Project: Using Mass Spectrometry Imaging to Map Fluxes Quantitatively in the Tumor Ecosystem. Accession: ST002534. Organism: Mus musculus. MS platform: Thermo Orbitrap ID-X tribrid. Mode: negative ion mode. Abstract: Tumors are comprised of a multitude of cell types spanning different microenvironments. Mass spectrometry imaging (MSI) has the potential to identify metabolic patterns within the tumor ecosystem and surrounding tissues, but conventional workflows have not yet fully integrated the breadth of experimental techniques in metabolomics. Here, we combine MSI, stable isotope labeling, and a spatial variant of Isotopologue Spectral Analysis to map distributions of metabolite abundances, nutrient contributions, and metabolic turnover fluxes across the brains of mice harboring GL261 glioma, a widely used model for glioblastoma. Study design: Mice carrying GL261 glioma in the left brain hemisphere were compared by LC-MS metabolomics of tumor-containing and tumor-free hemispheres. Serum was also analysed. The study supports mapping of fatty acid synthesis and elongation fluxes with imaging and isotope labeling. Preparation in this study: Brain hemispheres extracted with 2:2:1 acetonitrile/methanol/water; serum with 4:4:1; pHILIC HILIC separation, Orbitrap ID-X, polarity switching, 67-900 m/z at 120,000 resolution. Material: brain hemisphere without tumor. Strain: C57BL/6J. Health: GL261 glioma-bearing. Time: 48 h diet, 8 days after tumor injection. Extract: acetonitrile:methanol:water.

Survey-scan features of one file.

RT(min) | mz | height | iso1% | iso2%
6.11 | 79.952 | 1.9e3 | - | -
6.14 | 167.065 | 1.9e4 | - | -
6.14 | 172.010 | 8.6e3 | - | -
6.14 | 104.043 | 7.3e3 | - | -
6.14 | 83.025 | 6.3e3 | - | -
6.14 | 123.997 | 4.7e3 | - | -
6.14 | 125.900 | 4.7e3 | - | -
6.14 | 97.041 | 1.7e3 | - | -
6.17 | 165.059 | 3.3e4 | - | -
6.17 | 163.052 | 2.6e4 | - | -
6.17 | 200.032 | 2.2e4 | - | -
6.17 | 435.105 | 2.2e4 | - | -
6.17 | 155.043 | 1.4e4 | - | -
6.17 | 164.056 | 1.1e4 | - | -
6.17 | 130.059 | 1.1e4 | - | -
6.17 | 245.090 | 1.1e4 | - | -
6.17 | 152.996 | 1.1e4 | - | -
6.17 | 305.111 | 9.4e3 | - | -
6.17 | 166.062 | 7.9e3 | - | -
6.17 | 156.006 | 7.3e3 | - | -
6.17 | 162.049 | 6.8e3 | - | -
6.17 | 181.027 | 6.6e3 | - | -
6.17 | 96.970 | 5.7e3 | - | -
6.17 | 173.013 | 5.4e3 | - | -
6.20 | 148.051 | 2.7e4 | - | -
6.20 | 76.969 | 2.4e4 | - | -
6.20 | 161.045 | 2.1e4 | - | -
6.20 | 434.102 | 2.0e4 | - | -
6.20 | 431.092 | 1.9e4 | 42 | -
6.20 | 302.101 | 1.6e4 | - | -
6.20 | 255.077 | 1.6e4 | - | -
6.20 | 91.021 | 1.6e4 | - | -
6.20 | 242.080 | 1.5e4 | - | -
6.20 | 433.098 | 9.8e3 | - | -
6.20 | 225.091 | 8.5e3 | - | -
6.20 | 125.900 | 8.3e3 | - | -
6.20 | 226.049 | 6.8e3 | - | -
6.20 | 177.040 | 6.4e3 | - | -
6.20 | 316.117 | 6.0e3 | - | -
6.20 | 223.084 | 5.4e3 | - | -
6.20 | 219.051 | 3.8e3 | - | -
6.23 | 147.048 | 3.5e4 | - | -
6.23 | 131.059 | 2.7e4 | - | -
6.23 | 133.052 | 2.5e4 | - | -
6.23 | 146.045 | 2.5e4 | - | -
6.23 | 283.114 | 2.1e4 | - | -
6.23 | 306.069 | 2.0e4 | - | -
6.23 | 309.079 | 1.8e4 | - | -
6.23 | 193.072 | 1.6e4 | - | -
6.23 | 123.902 | 1.6e4 | - | -
6.23 | 91.050 | 1.5e4 | - | -
6.23 | 313.094 | 1.4e4 | - | -
6.23 | 132.066 | 1.2e4 | - | -
6.23 | 145.014 | 1.1e4 | - | -
6.23 | 209.030 | 7.0e3 | - | -
6.23 | 224.087 | 6.1e3 | - | -
6.23 | 75.009 | 5.6e3 | - | -
6.23 | 226.094 | 5.5e3 | - | -
6.23 | 130.087 | 5.1e3 | - | -
6.23 | 114.936 | 4.6e3 | - | -
6.23 | 107.934 | 4.4e3 | - | -
6.23 | 214.045 | 3.2e3 | - | -
6.23 | 284.268 | 3.0e3 | - | -
6.23 | 142.051 | 2.7e3 | - | -
6.23 | 76.519 | 2.4e3 | - | -
6.26 | 194.076 | 2.7e4 | - | -
6.26 | 149.054 | 2.5e4 | - | -
6.26 | 154.541 | 2.5e4 | - | -
6.26 | 152.535 | 2.1e4 | 25 | -
6.26 | 573.232 | 2.0e4 | 51 | -
6.26 | 154.040 | 1.8e4 | - | -
6.26 | 104.063 | 1.8e4 | - | -
6.26 | 277.106 | 1.8e4 | - | -
6.26 | 572.229 | 1.7e4 | - | -
6.26 | 103.004 | 1.3e4 | - | -
6.26 | 156.046 | 1.3e4 | - | -
6.26 | 153.538 | 1.1e4 | - | -
6.26 | 275.099 | 1.1e4 | - | -
6.26 | 272.089 | 1.0e4 | - | -
6.26 | 568.216 | 9.8e3 | - | -
6.26 | 276.103 | 9.6e3 | - | -
6.26 | 793.173 | 9.6e3 | - | -
6.26 | 621.189 | 8.3e3 | 65 | 76
6.26 | 570.222 | 8.2e3 | - | -
6.26 | 666.114 | 6.9e3 | - | -
6.26 | 279.112 | 6.5e3 | - | -
6.26 | 278.109 | 6.2e3 | - | -
6.26 | 704.302 | 6.0e3 | - | -
6.26 | 407.162 | 5.8e3 | - | -
6.26 | 274.096 | 5.6e3 | - | -
6.26 | 281.249 | 5.4e3 | - | -
6.26 | 316.110 | 5.0e3 | - | -
6.26 | 618.177 | 4.5e3 | - | -
6.26 | 77.773 | 4.4e3 | - | -
6.26 | 293.083 | 4.3e3 | - | -
6.26 | 77.523 | 3.8e3 | - | -
6.26 | 133.014 | 2.7e3 | - | -
6.26 | 222.080 | 2.4e3 | - | -
6.28 | 413.202 | 2.7e4 | - | -
6.28 | 88.042 | 2.3e4 | - | -
